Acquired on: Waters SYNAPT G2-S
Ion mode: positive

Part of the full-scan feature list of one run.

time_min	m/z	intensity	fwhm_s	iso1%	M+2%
2.57	224.128	1.5e3	4	-	-
2.57	372.238	9.7e2	5	-	-
2.57	412.139	8.3e2	3	-	-
2.57	151.040	8.3e2	4	-	-
2.57	231.101	8.1e2	4	-	-
2.57	520.181	7.9e2	7	-	-
2.57	183.102	7.3e2	14	-	-
2.57	240.160	7.1e2	5	-	-
2.57	224.093	4.8e2	8	-	-
2.57	125.060	4.7e2	17	-	-
2.57	236.127	4.6e2	6	-	-
2.59	226.144	6.8e3	5	-	-
2.59	225.110	2.4e3	4	-	-
2.59	191.071	1.8e3	4	-	-
2.59	180.138	1.2e3	6	-	-
2.59	337.212	1.2e3	3	-	-
2.59	170.082	7.8e2	4	-	-
2.59	265.156	5.6e2	27	-	-
2.59	158.082	5.0e2	6	-	-
2.59	277.109	5.0e2	10	-	-
2.61	202.123	5.2e3	4	-	-
2.61	246.113	1.1e3	5	-	-
2.61	162.055	8.2e2	5	-	-
2.61	315.123	7.3e2	6	-	-
2.61	297.112	5.7e2	10	-	-
2.61	327.122	5.7e2	6	-	-
2.61	261.149	5.2e2	12	-	-
2.61	217.107	4.1e2	5	-	-
2.61	208.132	4.0e2	7	-	-
2.63	410.180	3.3e3	3	-	-
2.63	233.092	3.0e3	3	-	-
2.63	302.142	2.2e3	4	-	-
2.63	186.092	1.6e3	3	-	-
2.63	201.114	1.2e3	3	-	-
2.63	285.115	1.2e3	4	-	-
2.63	247.133	8.1e2	6	-	-
2.63	232.099	7.8e2	6	-	-
2.63	173.082	6.8e2	8	-	-
2.64	188.071	6.8e3	4	-	-
2.64	160.076	3.6e3	4	-	-
2.64	118.066	2.5e3	4	-	-
2.64	130.066	2.5e3	4	-	-
2.64	371.131	2.1e3	3	-	-
2.64	146.061	2.0e3	4	-	-
2.64	173.118	1.7e3	4	-	-
2.64	433.236	1.6e3	4	-	-
2.64	130.050	1.1e3	6	-	-
2.64	342.156	1.0e3	4	-	-
2.64	283.101	9.7e2	3	-	-
2.64	144.081	9.2e2	6	-	-
2.64	300.088	8.9e2	7	-	-
2.64	251.127	5.0e2	39	-	-
2.64	339.178	5.0e2	5	-	-
2.64	324.143	4.8e2	7	-	-
2.64	319.152	4.4e2	5	-	-
2.64	193.086	4.2e2	14	-	-
2.64	141.959	4.1e2	9	-	-
2.66	266.137	5.4e3	6	-	-
2.66	244.154	2.9e3	4	26	-
2.66	123.117	2.7e3	4	-	-
2.66	169.123	2.7e3	4	-	-
2.66	221.128	1.7e3	7	-	-
2.66	491.805	1.7e3	4	-	-
2.66	798.966	1.1e3	3	-	-
2.66	196.133	1.0e3	6	-	-
2.66	461.106	7.7e2	6	-	-
2.66	218.120	5.9e2	5	-	-
2.68	447.092	8.0e3	5	23	11
2.68	469.074	7.3e3	5	-	-
2.68	197.129	6.1e3	3	-	-
2.68	242.138	5.0e3	6	18	-
2.68	264.121	4.7e3	6	20	-
2.68	287.055	1.9e3	6	-	-
2.68	151.112	1.7e3	5	-	-
2.68	293.042	1.3e3	5	-	-
2.68	219.138	9.5e2	15	-	-
2.68	243.065	9.2e2	5	-	-
2.68	215.071	8.9e2	4	-	-
2.68	280.097	4.8e2	42	-	-
2.68	201.127	4.4e2	20	-	-
2.68	282.101	4.3e2	4	-	-
2.69	445.076	6.0e3	5	-	-
2.69	173.133	2.1e3	5	-	-
2.69	269.045	1.8e3	4	-	-
2.69	273.167	1.3e3	7	-	-
2.69	153.091	1.2e3	5	-	-
2.69	191.143	9.3e2	5	-	-
2.69	311.197	8.7e2	9	-	-
2.69	374.254	4.5e2	9	-	-
2.69	311.150	4.1e2	7	-	-
2.72	287.147	3.8e3	7	-	-
2.72	181.087	1.1e3	7	-	-
2.72	413.179	6.5e2	6	-	-
2.72	204.103	5.3e2	15	-	-
2.72	349.126	5.2e2	6	-	-
2.72	221.154	5.1e2	33	-	-
2.72	229.141	5.1e2	15	-	-
2.72	233.119	4.8e2	19	-	-
2.72	325.161	4.2e2	24	-	-
2.74	223.132	1.1e3	4	-	-
